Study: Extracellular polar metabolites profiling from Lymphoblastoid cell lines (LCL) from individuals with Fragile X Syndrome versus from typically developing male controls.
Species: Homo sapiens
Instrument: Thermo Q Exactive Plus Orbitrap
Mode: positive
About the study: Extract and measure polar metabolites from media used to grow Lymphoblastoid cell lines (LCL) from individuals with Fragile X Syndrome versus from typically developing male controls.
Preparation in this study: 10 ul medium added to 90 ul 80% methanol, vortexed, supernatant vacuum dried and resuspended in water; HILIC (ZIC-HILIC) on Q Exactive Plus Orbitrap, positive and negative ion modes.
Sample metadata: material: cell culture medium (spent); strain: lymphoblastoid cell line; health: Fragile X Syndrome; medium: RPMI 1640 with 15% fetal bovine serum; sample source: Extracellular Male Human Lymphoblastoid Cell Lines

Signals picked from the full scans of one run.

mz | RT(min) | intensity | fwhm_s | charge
117.074 | 6.82 | 3.2e7 | 14 | 1
71.069 | 6.82 | 3.0e6 | 16 | -
136.076 | 6.82 | 2.8e6 | 7 | -
160.034 | 6.82 | 8.5e5 | 16 | -
368.166 | 6.82 | 6.9e5 | 11 | 1
287.053 | 6.82 | 4.6e5 | 9 | -
157.097 | 6.85 | 1.2e6 | 16 | -
245.149 | 6.85 | 4.7e5 | 17 | -
309.035 | 6.85 | 4.0e5 | 14 | -
116.067 | 6.87 | 2.9e6 | 13 | -
203.139 | 6.87 | 2.1e6 | 14 | 1
116.077 | 6.87 | 8.2e5 | 17 | -
147.044 | 6.87 | 7.4e5 | 16 | -
119.049 | 6.87 | 6.6e5 | 17 | -
136.076 | 6.89 | 3.5e6 | 10 | -
234.077 | 6.89 | 2.8e6 | 42 | 1
116.067 | 6.89 | 2.2e6 | 7 | -
118.076 | 6.89 | 1.9e6 | 10 | -
189.123 | 6.89 | 7.1e5 | 13 | 1
116.079 | 6.89 | 5.9e5 | 16 | -
170.092 | 6.92 | 1.2e7 | 17 | 1
182.081 | 6.92 | 9.1e6 | 16 | 1
158.092 | 6.92 | 4.2e6 | 13 | 1
165.055 | 6.92 | 3.1e6 | 16 | 1
111.092 | 6.92 | 2.9e6 | 13 | -
250.051 | 6.92 | 1.3e6 | 27 | 1
100.112 | 6.92 | 5.4e5 | 19 | -
91.055 | 6.92 | 5.1e5 | 17 | -
88.076 | 6.94 | 6.6e6 | 10 | -
123.044 | 6.94 | 1.3e6 | 16 | -
241.154 | 6.94 | 1.0e6 | 11 | 1
146.081 | 6.94 | 9.9e5 | 6 | -
125.071 | 6.94 | 7.8e5 | 26 | -
118.123 | 6.94 | 4.2e5 | 21 | -
117.068 | 6.97 | 7.2e5 | 9 | -
226.045 | 6.97 | 5.2e5 | 14 | -
74.097 | 6.99 | 8.7e6 | 9 | -
123.040 | 7.01 | 7.8e5 | 95 | 1
146.081 | 7.06 | 3.0e6 | 13 | 1
148.097 | 7.06 | 2.2e6 | 17 | 1
100.076 | 7.06 | 5.7e5 | 19 | 1
276.144 | 7.06 | 5.1e5 | 12 | 1
130.159 | 7.09 | 4.7e6 | 62 | -
111.092 | 7.09 | 3.2e6 | 12 | -
229.154 | 7.09 | 3.1e6 | 14 | 1
115.123 | 7.09 | 3.0e6 | 63 | -
96.081 | 7.09 | 2.0e6 | 13 | -
122.081 | 7.09 | 9.7e5 | 10 | -
125.071 | 7.09 | 9.1e5 | 9 | -
159.149 | 7.09 | 5.4e5 | 367 | -
203.052 | 7.13 | 1.9e6 | 7 | 1
146.117 | 7.13 | 1.8e6 | 6 | -
98.097 | 7.16 | 6.8e5 | 233 | 1
100.112 | 7.16 | 5.3e5 | 225 | -
74.097 | 7.18 | 1.0e7 | 11 | 1
113.108 | 7.18 | 7.6e6 | 75 | -
111.092 | 7.18 | 3.0e6 | 62 | -
72.081 | 7.18 | 2.8e6 | 78 | -
96.081 | 7.18 | 1.9e6 | 6 | 1
125.071 | 7.18 | 6.9e5 | 49 | -
141.138 | 7.18 | 6.0e5 | 200 | -
114.066 | 7.18 | 5.4e5 | 20 | -
202.082 | 7.18 | 4.1e5 | 14 | -
88.076 | 7.21 | 7.3e6 | 43 | -
175.108 | 7.21 | 2.8e6 | 6 | -
256.081 | 7.21 | 5.9e5 | 11 | 1
162.112 | 7.23 | 5.7e7 | 14 | 1
391.101 | 7.25 | 4.4e5 | 17 | 1
96.081 | 7.28 | 1.8e6 | 9 | -
274.092 | 7.28 | 5.7e5 | 13 | 1
162.105 | 7.28 | 4.7e5 | 13 | -
146.117 | 7.30 | 1.0e7 | 14 | 1
160.133 | 7.30 | 3.3e6 | 14 | 1
144.102 | 7.30 | 2.1e6 | 14 | 1
70.066 | 7.30 | 1.1e6 | 7 | -
126.055 | 7.30 | 8.6e5 | 23 | 1
204.087 | 7.30 | 6.0e5 | 19 | 1
175.108 | 7.32 | 9.2e6 | 10 | 1
112.076 | 7.32 | 6.8e5 | 14 | 1
166.053 | 7.35 | 2.8e6 | 11 | 1
414.177 | 7.35 | 1.7e6 | 13 | 1
247.129 | 7.35 | 4.5e5 | 13 | 1
413.181 | 7.35 | 4.3e5 | 13 | -
149.027 | 7.35 | 4.1e5 | 11 | -
124.087 | 7.37 | 1.0e6 | 33 | 1
70.066 | 7.37 | 9.4e5 | 52 | -
214.091 | 7.37 | 6.6e5 | 34 | 1
171.096 | 7.40 | 4.8e5 | 26 | -
104.071 | 7.42 | 7.2e5 | 59 | -
259.092 | 7.42 | 4.7e5 | 13 | 1
168.077 | 7.49 | 9.1e5 | 13 | 1
118.086 | 7.54 | 2.2e6 | 33 | -
212.095 | 7.66 | 1.6e7 | 34 | 1
274.092 | 7.66 | 5.9e5 | 17 | 1
174.087 | 7.76 | 8.1e5 | 17 | 1
247.140 | 7.78 | 5.9e6 | 14 | 1
205.068 | 7.78 | 2.5e6 | 13 | 1
310.113 | 7.78 | 4.3e5 | 16 | 1
156.991 | 7.83 | 1.0e6 | 37 | -
263.073 | 7.83 | 1.0e6 | 12 | 1
194.102 | 7.85 | 8.6e6 | 19 | 1
203.052 | 7.85 | 1.1e6 | 13 | 1
158.986 | 7.85 | 4.0e5 | 37 | -
176.092 | 7.88 | 6.0e6 | 19 | 1
234.077 | 7.88 | 5.0e6 | 14 | 1
120.066 | 7.88 | 4.8e6 | 13 | 1
74.061 | 7.88 | 1.5e6 | 13 | 1
102.055 | 7.88 | 1.4e6 | 13 | 1
391.101 | 7.88 | 9.1e5 | 19 | 1
114.055 | 7.88 | 6.6e5 | 7 | -
130.159 | 7.90 | 4.1e6 | 6 | -
133.069 | 7.92 | 2.6e6 | 6 | -
90.055 | 7.92 | 2.5e6 | 6 | -
96.081 | 7.92 | 1.7e6 | 45 | -
106.087 | 7.92 | 1.3e6 | 17 | 1
133.074 | 7.92 | 9.7e5 | 4 | -
250.051 | 7.92 | 8.6e5 | 16 | 1
86.060 | 7.95 | 7.9e6 | 7 | -
118.086 | 7.95 | 1.8e6 | 13 | -
129.066 | 7.95 | 9.7e5 | 6 | -
138.066 | 7.95 | 8.9e5 | 13 | -
116.107 | 7.95 | 4.9e5 | 83 | -
154.058 | 7.97 | 1.5e6 | 7 | -
309.129 | 7.97 | 5.8e5 | 16 | -
90.055 | 8.00 | 1.0e7 | 6 | -
156.077 | 8.00 | 1.0e7 | 14 | -
132.066 | 8.02 | 8.0e7 | 11 | 1
297.057 | 8.02 | 1.8e6 | 16 | 1
114.055 | 8.02 | 1.5e6 | 14 | -
136.048 | 8.04 | 2.2e6 | 17 | 1
87.064 | 8.04 | 4.3e5 | 14 | -
280.092 | 8.07 | 7.6e6 | 13 | 1
114.066 | 8.07 | 5.8e6 | 9 | -
83.061 | 8.07 | 3.1e6 | 11 | 1
263.146 | 8.07 | 8.0e5 | 11 | -
132.077 | 8.09 | 3.1e8 | 16 | 1
258.110 | 8.11 | 2.6e7 | 14 | 1
90.055 | 8.11 | 1.4e7 | 7 | 1
133.074 | 8.11 | 3.5e6 | 16 | 1
110.071 | 8.11 | 3.2e6 | 13 | -
296.066 | 8.11 | 8.2e5 | 16 | -
84.045 | 8.14 | 8.9e6 | 4 | -
132.072 | 8.14 | 2.1e6 | 14 | 1
343.164 | 8.14 | 6.2e5 | 19 | -
104.107 | 8.16 | 1.3e7 | 9 | 1
114.066 | 8.16 | 8.4e6 | 9 | 1
113.108 | 8.16 | 6.0e6 | 7 | -
115.123 | 8.16 | 2.5e6 | 13 | -
86.097 | 8.16 | 1.2e6 | 21 | -
168.069 | 8.16 | 5.6e5 | 7 | -
111.055 | 8.16 | 4.0e5 | 104 | -
129.066 | 8.19 | 2.1e7 | 14 | 1
176.092 | 8.19 | 3.9e6 | 20 | -
83.061 | 8.19 | 3.6e6 | 11 | -
118.086 | 8.21 | 1.6e6 | 37 | -
348.070 | 8.21 | 8.1e5 | 14 | 1
84.045 | 8.23 | 6.4e7 | 6 | 1
110.071 | 8.23 | 6.3e6 | 10 | -
147.069 | 8.23 | 1.5e6 | 13 | -
151.048 | 8.26 | 3.3e6 | 23 | -
229.118 | 8.26 | 3.2e6 | 16 | 1
72.081 | 8.26 | 2.4e6 | 9 | -
130.044 | 8.26 | 2.0e6 | 10 | -
130.056 | 8.26 | 8.7e5 | 14 | -
147.084 | 8.26 | 7.4e5 | 14 | -
190.118 | 8.26 | 5.7e5 | 26 | -
74.097 | 8.28 | 1.1e7 | 10 | -
315.114 | 8.28 | 6.2e5 | 18 | -
244.022 | 8.28 | 5.9e5 | 11 | -
112.039 | 8.28 | 4.4e5 | 14 | -
84.045 | 8.30 | 7.3e7 | 6 | 1
171.076 | 8.30 | 9.3e6 | 14 | 1
146.092 | 8.30 | 3.3e6 | 7 | -
148.073 | 8.30 | 2.1e6 | 16 | 1
102.055 | 8.30 | 1.7e6 | 16 | -
126.022 | 8.30 | 1.0e6 | 14 | -
80.050 | 8.30 | 7.4e5 | 17 | -
95.061 | 8.30 | 5.1e5 | 60 | -
130.050 | 8.33 | 3.0e8 | 16 | 1
147.076 | 8.33 | 2.7e8 | 16 | 1
148.080 | 8.33 | 1.5e7 | 16 | 1
101.071 | 8.33 | 7.9e6 | 16 | 1
173.092 | 8.33 | 1.0e6 | 16 | -
349.064 | 8.33 | 7.4e5 | 13 | -
85.029 | 8.33 | 7.1e5 | 11 | -
371.046 | 8.33 | 6.2e5 | 17 | -
146.081 | 8.33 | 5.8e5 | 11 | -
128.071 | 8.33 | 5.4e5 | 14 | -
84.045 | 8.35 | 7.6e7 | 6 | -
169.058 | 8.35 | 1.4e7 | 23 | 1
152.032 | 8.35 | 1.9e6 | 23 | 1
131.047 | 8.35 | 9.9e5 | 16 | -
185.032 | 8.35 | 5.6e5 | 23 | -
454.109 | 8.37 | 7.9e5 | 14 | 1
146.092 | 8.40 | 3.9e6 | 10 | 1
130.058 | 8.40 | 4.4e5 | 17 | -
129.066 | 8.42 | 4.3e6 | 9 | -
191.040 | 8.42 | 1.2e6 | 23 | -
132.102 | 8.42 | 8.8e5 | 217 | -
177.123 | 8.42 | 7.8e5 | 16 | -
